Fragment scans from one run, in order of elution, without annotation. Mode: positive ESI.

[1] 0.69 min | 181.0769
80.0586 (54)
105.9558 (62)
110.0826 (100)
111.9680 (44)
116.9867 (46)
120.0895 (56)
124.0408 (54)
130.9683 (44)
132.9848 (54)
141.9551 (82)
146.0311 (42)
148.9772 (42)
152.1018 (46)
159.9696 (86)

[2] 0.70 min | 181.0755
83.0439 (51)
98.9781 (45)
99.9496 (49)
101.0462 (51)
123.0415 (45)
124.0363 (40)
135.0638 (47)
138.0669 (89)
139.9999 (36)
141.9550 (32)
150.0217 (53)
158.0831 (77)
159.9697 (100)
176.9824 (34)

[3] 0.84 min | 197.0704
132.9589 (4)
136.0390 (7)
140.0447 (18)
141.0797 (7)
150.9714 (12)
155.9750 (12)
166.0805 (6)
167.0669 (6)
173.0652 (6)
173.9900 (11)
174.9877 (5)
180.0656 (5)
185.0291 (6)
197.0686 (100)

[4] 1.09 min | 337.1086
162.0961 (49)
192.1224 (60)
214.9740 (53)
235.2030 (44)
248.8596 (47)
253.1645 (53)
256.9468 (47)
272.0981 (40)
290.0771 (44)
291.8806 (56)
302.1359 (60)
319.1317 (44)
319.7529 (44)
335.1730 (100)

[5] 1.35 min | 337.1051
84.0806 (15)
134.9983 (12)
139.1141 (10)
151.0901 (10)
161.0937 (9)
230.0372 (10)
243.0398 (10)
263.1129 (13)
268.0033 (11)
278.1442 (10)
279.0048 (11)
291.9189 (11)
297.1942 (12)
337.1039 (100)

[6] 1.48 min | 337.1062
110.0794 (10)
123.1145 (8)
184.1723 (9)
193.0556 (8)
226.9278 (9)
255.0395 (7)
277.0041 (10)
293.9573 (6)
302.0900 (11)
309.0002 (8)
311.9578 (7)
331.2248 (11)
335.1096 (9)
337.1026 (100)

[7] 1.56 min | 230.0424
86.0960 (6)
115.0727 (8)
165.0393 (7)
184.9909 (9)
185.0503 (6)
206.0350 (9)
211.1227 (8)
219.0543 (10)
230.0441 (100)

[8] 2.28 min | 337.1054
112.0870 (11)
144.1046 (7)
154.0856 (6)
166.1013 (10)
174.0824 (7)
228.1207 (10)
231.1077 (7)
241.0522 (6)
266.1255 (7)
271.0913 (6)
291.1707 (7)
317.1390 (7)
335.1681 (10)
337.1074 (100)

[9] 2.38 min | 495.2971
84.0781 (11)
112.1130 (19)
121.0634 (5)
131.0590 (5)
155.1197 (5)
213.0900 (10)
225.0930 (32)
226.0934 (6)
253.0829 (7)
263.0634 (4)
452.2583 (7)
466.2754 (11)
478.2781 (5)
495.2977 (100)

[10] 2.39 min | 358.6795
127.0362 (11)
146.0636 (8)
216.1272 (19)
278.1558 (5)
316.6592 (28)
317.1577 (9)
331.6630 (11)
332.1583 (8)
340.6698 (100)
341.1726 (56)
341.6752 (8)
349.6749 (87)
350.1755 (37)
350.6770 (8)

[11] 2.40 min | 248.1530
84.0806 (5)
112.1134 (4)
119.0530 (5)
120.0556 (4)
155.1176 (15)
156.1244 (4)
197.0606 (4)
225.0929 (70)
226.0930 (11)
227.1467 (11)
229.2048 (32)
230.2051 (7)
240.1406 (13)
248.1529 (100)

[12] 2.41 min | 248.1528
84.0786 (7)
107.0472 (9)
119.0522 (14)
129.1351 (7)
155.1157 (12)
189.0171 (7)
204.2216 (7)
225.0922 (54)
226.0931 (11)
227.1498 (11)
229.2047 (29)
230.2051 (8)
240.1447 (14)
248.1515 (100)

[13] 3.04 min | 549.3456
195.0931 (4)
198.1133 (3)
210.1178 (4)
211.1253 (3)
225.1387 (11)
227.1548 (3)
285.1596 (3)
299.1763 (36)
300.1840 (36)
301.1857 (11)
424.2608 (6)
425.2689 (12)
547.3259 (6)
549.3446 (100)

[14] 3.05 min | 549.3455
196.0987 (2)
197.1097 (2)
210.1148 (2)
211.1248 (2)
225.1395 (5)
227.1546 (2)
271.1456 (2)
299.1765 (23)
300.1848 (24)
301.1895 (7)
424.2619 (4)
425.2672 (8)
547.3290 (4)
549.3451 (100)

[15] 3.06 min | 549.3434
211.1230 (4)
225.1401 (10)
226.1446 (4)
227.1556 (3)
271.1455 (5)
285.1606 (3)
299.1739 (28)
300.1833 (34)
301.1866 (7)
424.2567 (7)
425.2677 (16)
426.2701 (3)
547.3348 (3)
549.3438 (100)

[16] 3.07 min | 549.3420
136.0750 (2)
196.0990 (2)
225.1390 (3)
241.1699 (3)
285.1579 (3)
299.1757 (20)
300.1827 (31)
301.1886 (8)
302.1974 (3)
424.2570 (6)
425.2688 (14)
546.1866 (3)
547.3320 (3)
549.3443 (100)

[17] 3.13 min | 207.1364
97.9889 (9)
130.9962 (10)
133.0994 (9)
150.0679 (6)
182.0390 (5)
203.1158 (7)
207.1377 (100)

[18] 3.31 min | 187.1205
97.0461 (8)
102.9712 (7)
118.9651 (6)
126.0523 (4)
127.1120 (7)
160.0711 (6)
163.1051 (5)
167.1526 (11)
169.0213 (7)
173.1240 (11)
183.0590 (4)
187.1214 (100)

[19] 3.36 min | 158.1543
116.9826 (12)
117.9540 (7)
125.0083 (7)
135.0000 (5)
153.0059 (13)
155.9753 (7)
158.1553 (100)

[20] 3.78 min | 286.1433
84.0789 (10)
89.0580 (9)
93.0663 (8)
115.0517 (31)
135.0426 (19)
159.0439 (9)
171.0457 (16)
201.0573 (37)
202.0632 (9)
203.0099 (9)
205.1272 (11)
241.0789 (10)
264.0976 (9)
286.1464 (100)

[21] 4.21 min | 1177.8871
339.2712 (6)
340.2750 (4)
357.2814 (100)
358.2857 (20)
359.2902 (4)
375.2894 (8)
783.5809 (5)
785.5950 (34)
786.5988 (19)
787.6007 (5)

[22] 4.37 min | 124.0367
117.9569 (5)
124.0386 (100)

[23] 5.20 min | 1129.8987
149.1325 (5)
195.1365 (5)
235.1694 (5)
249.1843 (10)
263.2039 (6)
323.2785 (4)
341.2844 (11)
359.2946 (100)
360.2984 (20)
361.3061 (5)
717.5856 (4)
735.5869 (9)
753.6055 (5)
754.6144 (5)

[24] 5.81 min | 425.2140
137.0554 (7)
207.0694 (9)
235.1325 (7)
238.9139 (7)
278.9445 (5)
281.1338 (6)
365.1357 (7)
365.1847 (7)
369.1683 (7)
372.1447 (6)
391.1262 (5)
391.2437 (6)
409.3382 (6)
425.2116 (100)

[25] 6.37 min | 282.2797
84.0821 (11)
95.0830 (27)
97.0961 (11)
111.0820 (9)
127.1131 (12)
128.1081 (18)
135.1165 (22)
165.1598 (12)
184.1715 (10)
205.1954 (11)
226.2218 (9)
247.2453 (28)
265.2433 (32)
282.2813 (100)

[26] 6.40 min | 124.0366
83.0612 (33)
124.0370 (100)

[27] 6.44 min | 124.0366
123.0916 (6)
124.0368 (100)
124.0851 (88)

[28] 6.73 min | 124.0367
116.8643 (17)
124.0371 (100)

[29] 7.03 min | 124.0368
84.0465 (28)
105.0367 (31)
107.0611 (42)
116.9720 (26)
117.9737 (31)
124.0350 (100)

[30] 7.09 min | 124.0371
108.0646 (100)

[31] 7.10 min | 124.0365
123.0944 (21)
124.0386 (28)
124.0868 (100)

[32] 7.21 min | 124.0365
81.0707 (25)
83.0613 (28)
124.0367 (100)

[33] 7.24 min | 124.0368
108.0582 (25)
124.0338 (100)

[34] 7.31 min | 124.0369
123.0913 (8)
124.0363 (37)
124.0873 (100)

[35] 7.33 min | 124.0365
123.0803 (28)
123.4993 (7)
123.6087 (7)
124.0358 (7)
124.0860 (100)

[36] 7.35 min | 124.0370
83.0586 (52)
124.0359 (100)

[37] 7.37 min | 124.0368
83.0600 (50)
124.0338 (100)

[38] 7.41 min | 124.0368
113.0607 (34)
124.0361 (100)

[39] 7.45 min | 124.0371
83.0591 (15)
115.9643 (20)
124.0379 (100)

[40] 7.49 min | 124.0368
116.9704 (18)
124.0353 (100)

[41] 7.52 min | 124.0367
81.0676 (15)
83.0597 (21)
124.0357 (100)

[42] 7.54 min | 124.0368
101.9464 (19)
124.0387 (100)

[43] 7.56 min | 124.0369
83.0607 (18)
116.9751 (26)
124.0358 (100)

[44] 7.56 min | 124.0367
107.0183 (47)
124.0343 (100)

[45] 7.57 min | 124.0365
123.0913 (14)
123.9655 (19)
124.0421 (18)
124.0863 (100)

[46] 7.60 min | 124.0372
97.0580 (17)
124.0372 (100)

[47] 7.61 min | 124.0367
123.1065 (5)
124.0398 (20)
124.0871 (100)

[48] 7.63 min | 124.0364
107.0670 (29)
124.0367 (100)

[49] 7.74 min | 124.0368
115.9620 (16)
124.0372 (100)

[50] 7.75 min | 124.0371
123.0414 (5)
123.0919 (13)
123.8503 (2)
124.0393 (42)
124.0864 (100)

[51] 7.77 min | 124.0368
84.0392 (30)
124.0368 (100)

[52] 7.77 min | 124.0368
83.0580 (16)
96.0474 (21)
124.0363 (100)

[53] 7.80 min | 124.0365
123.0838 (7)
123.9606 (4)
124.0368 (31)
124.0859 (100)

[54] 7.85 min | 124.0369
83.0611 (11)
124.0373 (100)

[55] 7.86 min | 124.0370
123.0841 (6)
123.0930 (7)
124.0409 (15)
124.0858 (100)

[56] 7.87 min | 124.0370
107.0606 (12)
124.0386 (100)

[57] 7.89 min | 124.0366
84.0370 (12)
124.0363 (100)

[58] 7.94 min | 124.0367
107.0542 (44)
124.0354 (100)

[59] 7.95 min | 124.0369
122.0256 (13)
124.0368 (100)

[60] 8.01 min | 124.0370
83.0589 (48)
124.0389 (100)

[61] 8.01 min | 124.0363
83.0590 (13)
124.0365 (100)

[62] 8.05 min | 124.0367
82.0637 (24)
96.0446 (28)
124.0371 (100)

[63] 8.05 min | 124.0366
84.0703 (18)
124.0370 (100)

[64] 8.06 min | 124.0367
88.0051 (34)
124.0387 (100)

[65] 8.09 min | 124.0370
108.0436 (10)
124.0377 (100)

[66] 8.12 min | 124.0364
107.0605 (23)
124.0371 (100)

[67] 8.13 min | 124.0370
107.0576 (11)
124.0344 (100)

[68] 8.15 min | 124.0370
83.0609 (17)
107.0609 (27)
124.0391 (100)

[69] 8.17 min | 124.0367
83.0603 (37)
124.0381 (100)

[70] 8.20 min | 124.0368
83.0595 (24)
124.0346 (100)

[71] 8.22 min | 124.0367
123.0892 (7)
123.9577 (3)
124.0392 (17)
124.0868 (100)

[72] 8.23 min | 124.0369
83.0575 (21)
124.0353 (100)

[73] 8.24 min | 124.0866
123.0934 (5)
123.1157 (2)
123.9612 (3)
124.0363 (20)
124.0872 (100)

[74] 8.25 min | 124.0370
83.0667 (43)
124.0349 (100)

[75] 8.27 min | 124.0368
83.0601 (59)
124.0386 (100)

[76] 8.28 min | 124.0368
83.0668 (11)
84.0500 (19)
122.0260 (22)
124.0367 (100)

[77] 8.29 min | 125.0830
83.0559 (15)
125.0840 (100)

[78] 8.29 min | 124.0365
93.0515 (23)
107.0607 (27)
124.0352 (100)

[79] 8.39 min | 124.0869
83.0579 (5)
124.0865 (100)

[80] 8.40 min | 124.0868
83.0567 (8)
124.0871 (100)

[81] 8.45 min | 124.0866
95.0476 (5)
124.0876 (100)

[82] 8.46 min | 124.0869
123.0831 (12)
124.0399 (21)
124.0868 (100)

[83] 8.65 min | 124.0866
83.0602 (2)
124.0869 (100)

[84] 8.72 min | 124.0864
83.0581 (11)
124.0862 (100)

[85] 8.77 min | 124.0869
95.0851 (3)
124.0850 (100)

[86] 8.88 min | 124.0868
123.0220 (1)
123.0837 (12)
124.0360 (12)
124.0866 (100)

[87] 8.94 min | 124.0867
83.0608 (3)
124.0867 (100)

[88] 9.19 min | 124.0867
83.0576 (4)
124.0869 (100)

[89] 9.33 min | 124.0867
83.0603 (5)
124.0871 (100)

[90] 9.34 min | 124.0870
123.0867 (16)
123.1096 (4)
124.0372 (15)
124.0862 (100)

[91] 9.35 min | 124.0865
109.0748 (3)
124.0868 (100)
